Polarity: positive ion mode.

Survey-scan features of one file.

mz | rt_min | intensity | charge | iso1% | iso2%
419.324 | 15.63 | 4.9e1 | - | - | -
339.339 | 15.63 | 4.0e1 | - | - | -
583.584 | 15.63 | 4.0e1 | - | - | -
544.470 | 15.64 | 1.0e2 | - | - | -
424.354 | 15.64 | 9.7e1 | - | - | -
612.505 | 15.64 | 9.1e1 | - | - | -
335.268 | 15.64 | 8.2e1 | - | - | -
423.348 | 15.64 | 8.0e1 | - | - | -
357.256 | 15.64 | 7.9e1 | - | - | -
597.486 | 15.64 | 6.5e1 | - | - | -
475.384 | 15.64 | 6.4e1 | - | - | -
422.353 | 15.64 | 5.1e1 | - | - | -
457.341 | 15.64 | 4.1e1 | - | - | -
472.474 | 15.64 | 4.0e1 | - | - | -
195.120 | 15.64 | 3.1e1 | - | - | -
519.457 | 15.64 | 9.6e1 | - | - | -
623.601 | 15.64 | 7.3e1 | - | - | -
624.622 | 15.64 | 7.2e1 | - | - | -
456.436 | 15.64 | 6.5e1 | - | - | -
621.596 | 15.64 | 6.4e1 | - | - | -
640.543 | 15.64 | 6.1e1 | - | - | -
450.385 | 15.64 | 6.1e1 | - | - | -
609.600 | 15.64 | 5.4e1 | - | - | -
554.438 | 15.64 | 5.4e1 | - | - | -
415.298 | 15.64 | 5.0e1 | - | - | -
619.434 | 15.64 | 4.8e1 | - | - | -
453.777 | 15.64 | 4.6e1 | - | - | -
528.534 | 15.64 | 4.5e1 | - | - | -
352.290 | 15.64 | 3.9e1 | - | - | -
665.661 | 15.64 | 3.4e1 | - | - | -
542.434 | 15.65 | 1.2e2 | - | - | -
571.461 | 15.65 | 1.0e2 | - | - | -
579.542 | 15.65 | 9.6e1 | - | - | -
441.365 | 15.65 | 8.3e1 | - | - | -
497.470 | 15.65 | 8.2e1 | - | - | -
384.341 | 15.65 | 6.9e1 | - | - | -
541.530 | 15.65 | 6.5e1 | - | - | -
502.427 | 15.65 | 6.2e1 | - | - | -
437.359 | 15.65 | 5.6e1 | - | - | -
703.516 | 15.65 | 5.2e1 | - | - | -
444.340 | 15.65 | 3.8e1 | - | - | -
353.280 | 15.65 | 3.5e1 | - | - | -
509.471 | 15.66 | 1.2e2 | - | - | -
618.579 | 15.66 | 1.2e2 | - | - | -
598.504 | 15.66 | 9.4e1 | - | - | -
561.502 | 15.66 | 8.9e1 | - | - | -
516.435 | 15.66 | 8.9e1 | - | - | -
610.601 | 15.66 | 8.0e1 | - | - | -
587.515 | 15.66 | 7.7e1 | - | - | -
593.565 | 15.66 | 7.6e1 | - | - | -
557.455 | 15.66 | 7.0e1 | - | - | -
660.625 | 15.66 | 6.7e1 | - | - | -
637.634 | 15.66 | 5.1e1 | - | - | -
533.345 | 15.66 | 4.4e1 | - | - | -
568.555 | 15.67 | 1.1e2 | - | - | -
438.381 | 15.67 | 1.1e2 | - | - | -
646.605 | 15.67 | 1.0e2 | - | - | -
527.526 | 15.67 | 6.1e1 | - | - | -
448.366 | 15.67 | 4.8e1 | - | - | -
407.329 | 15.67 | 4.5e1 | - | - | -
442.432 | 15.67 | 3.9e1 | - | - | -
467.342 | 15.67 | 3.5e1 | - | - | -
471.467 | 15.67 | 3.5e1 | - | - | -
586.512 | 15.68 | 1.2e2 | - | - | -
674.636 | 15.68 | 6.2e1 | - | - | -
649.623 | 15.68 | 5.8e1 | - | - | -
555.443 | 15.68 | 5.2e1 | - | - | -
140.998 | 15.69 | 9.9e1 | - | - | -
669.276 | 15.69 | 8.8e1 | - | - | -
477.404 | 15.69 | 6.6e1 | - | - | -
555.549 | 15.69 | 6.2e1 | - | - | -
630.462 | 15.69 | 4.5e1 | - | - | -
371.274 | 15.69 | 3.7e1 | - | - | -
752.490 | 15.69 | 3.3e1 | - | - | -
547.483 | 15.69 | 1.0e2 | - | - | -
533.478 | 15.69 | 9.5e1 | - | - | -
519.453 | 15.69 | 7.9e1 | - | - | -
394.343 | 15.69 | 5.0e1 | - | - | -
500.504 | 15.69 | 4.9e1 | - | - | -
678.651 | 15.69 | 4.6e1 | - | - | -
707.474 | 15.69 | 4.2e1 | - | - | -
426.393 | 15.69 | 4.0e1 | - | - | -
494.797 | 15.69 | 3.9e1 | - | - | -
644.583 | 15.70 | 7.4e1 | - | - | -
476.404 | 15.70 | 7.0e1 | - | - | -
628.561 | 15.70 | 6.8e1 | - | - | -
489.330 | 15.70 | 6.2e1 | - | - | -
515.408 | 15.70 | 5.5e1 | - | - | -
557.446 | 15.71 | 7.6e1 | - | - | -
439.377 | 15.71 | 6.4e1 | - | - | -
595.592 | 15.71 | 5.8e1 | - | - | -
499.494 | 15.72 | 5.1e1 | - | - | -
670.279 | 15.72 | 4.9e1 | - | - | -
706.695 | 15.72 | 4.2e1 | - | - | -
511.381 | 15.72 | 3.8e1 | - | - | -
677.642 | 15.72 | 3.5e1 | - | - | -
653.531 | 15.72 | 3.0e1 | - | - | -
526.421 | 15.73 | 1.3e2 | - | - | -
575.521 | 15.73 | 9.7e1 | - | - | -
593.556 | 15.73 | 9.4e1 | - | - | -
607.571 | 15.73 | 8.7e1 | - | - | -
425.365 | 15.73 | 7.3e1 | - | - | -
434.359 | 15.73 | 4.1e1 | - | - | -
102.093 | 15.73 | 3.6e1 | - | - | -
636.615 | 15.74 | 9.8e1 | - | - | -
584.487 | 15.74 | 9.7e1 | - | - | -
488.401 | 15.74 | 7.2e1 | - | - | -
467.419 | 15.74 | 7.2e1 | - | - | -
640.562 | 15.74 | 6.8e1 | - | - | -
690.655 | 15.74 | 5.4e1 | - | - | -
448.364 | 15.74 | 5.4e1 | - | - | -
699.579 | 15.74 | 4.6e1 | - | - | -
368.300 | 15.74 | 4.2e1 | - | - | -
702.662 | 15.74 | 3.8e1 | - | - | -
486.245 | 15.74 | 3.3e1 | - | - | -
602.543 | 15.75 | 1.3e2 | 1 | 62 | -
182.966 | 15.75 | 9.3e1 | - | - | -
934.612 | 15.75 | 8.2e1 | - | - | -
674.622 | 15.75 | 7.8e1 | 1 | 55 | -
654.582 | 15.75 | 6.5e1 | - | - | -
698.586 | 15.75 | 6.3e1 | - | - | -
501.406 | 15.75 | 5.9e1 | - | - | -
415.291 | 15.75 | 5.7e1 | - | - | -
619.424 | 15.75 | 5.6e1 | - | - | -
456.440 | 15.75 | 5.5e1 | - | - | -
302.896 | 15.75 | 3.5e1 | - | - | -
939.565 | 15.75 | 3.3e1 | - | - | -
375.267 | 15.75 | 3.1e1 | - | - | -
525.500 | 15.75 | 1.1e2 | - | - | -
569.566 | 15.75 | 6.6e1 | - | - | -
100.013 | 15.75 | 5.5e1 | - | - | -
429.311 | 15.75 | 5.2e1 | - | - | -
498.485 | 15.76 | 1.2e2 | - | - | -
490.417 | 15.76 | 8.7e1 | - | - | -
513.395 | 15.76 | 7.2e1 | - | - | -
282.278 | 15.76 | 4.3e1 | - | - | -
953.528 | 15.76 | 3.2e1 | - | - | -
639.643 | 15.76 | 3.1e1 | - | - | -
639.538 | 15.76 | 3.0e1 | - | - | -
553.534 | 15.77 | 1.2e2 | - | - | -
521.469 | 15.77 | 1.1e2 | - | - | -
544.468 | 15.77 | 1.1e2 | 1 | 56 | -
571.468 | 15.77 | 1.0e2 | - | - | -
557.454 | 15.77 | 1.0e2 | - | - | -
493.439 | 15.77 | 8.7e1 | - | - | -
613.500 | 15.77 | 8.2e1 | - | - | -
423.339 | 15.77 | 8.1e1 | - | - | -
623.591 | 15.77 | 7.8e1 | - | - | -
746.536 | 15.77 | 7.3e1 | 1 | 70 | -
502.417 | 15.77 | 7.3e1 | - | - | -
541.538 | 15.77 | 6.7e1 | - | - | -
635.605 | 15.77 | 6.1e1 | - | - | -
408.347 | 15.77 | 6.0e1 | - | - | -
514.516 | 15.77 | 6.0e1 | - | - | -
448.379 | 15.77 | 5.3e1 | - | - | -
686.632 | 15.77 | 5.2e1 | - | - | -
744.556 | 15.77 | 5.2e1 | - | - | -
393.310 | 15.77 | 4.4e1 | - | - | -
906.549 | 15.77 | 4.4e1 | - | - | -
671.577 | 15.77 | 4.3e1 | - | - | -
402.287 | 15.77 | 4.0e1 | - | - | -
625.618 | 15.77 | 3.9e1 | - | - | -
472.364 | 15.77 | 3.8e1 | - | - | -
485.479 | 15.77 | 3.7e1 | - | - | -
410.343 | 15.78 | 1.3e2 | - | - | -
507.452 | 15.78 | 1.1e2 | - | - | -
702.517 | 15.78 | 1.0e2 | - | - | -
582.574 | 15.78 | 1.0e2 | - | - | -
438.380 | 15.78 | 9.9e1 | - | - | -
650.624 | 15.78 | 9.5e1 | - | - | -
397.205 | 15.78 | 9.4e1 | - | - | -
662.629 | 15.78 | 8.9e1 | - | - | -
603.535 | 15.78 | 8.7e1 | - | - | -
411.341 | 15.78 | 7.9e1 | - | - | -
479.419 | 15.78 | 7.7e1 | - | - | -
656.592 | 15.78 | 6.4e1 | - | - | -
462.386 | 15.78 | 5.6e1 | - | - | -
681.595 | 15.78 | 4.8e1 | - | - | -
353.281 | 15.78 | 3.9e1 | - | - | -
322.288 | 15.78 | 3.8e1 | - | - | -
341.273 | 15.78 | 3.7e1 | - | - | -
692.613 | 15.79 | 1.1e2 | - | - | -
406.925 | 15.79 | 1.1e2 | - | - | -
424.361 | 15.79 | 9.4e1 | - | - | -
487.362 | 15.79 | 8.9e1 | - | - | -
640.547 | 15.79 | 6.7e1 | - | - | -
515.414 | 15.79 | 6.6e1 | - | - | -
462.394 | 15.79 | 6.0e1 | - | - | -
500.505 | 15.79 | 4.3e1 | - | - | -
412.376 | 15.79 | 3.8e1 | - | - | -
466.414 | 15.80 | 1.2e2 | - | - | -
495.451 | 15.80 | 1.1e2 | - | - | -
357.252 | 15.80 | 8.8e1 | - | - | -
638.628 | 15.80 | 8.6e1 | - | - | -
543.442 | 15.80 | 8.4e1 | - | - | -
517.432 | 15.80 | 6.8e1 | - | - | -
399.306 | 15.80 | 6.0e1 | - | - | -
540.414 | 15.80 | 6.0e1 | - | - | -
367.305 | 15.80 | 4.4e1 | - | - | -
442.422 | 15.80 | 4.3e1 | - | - | -
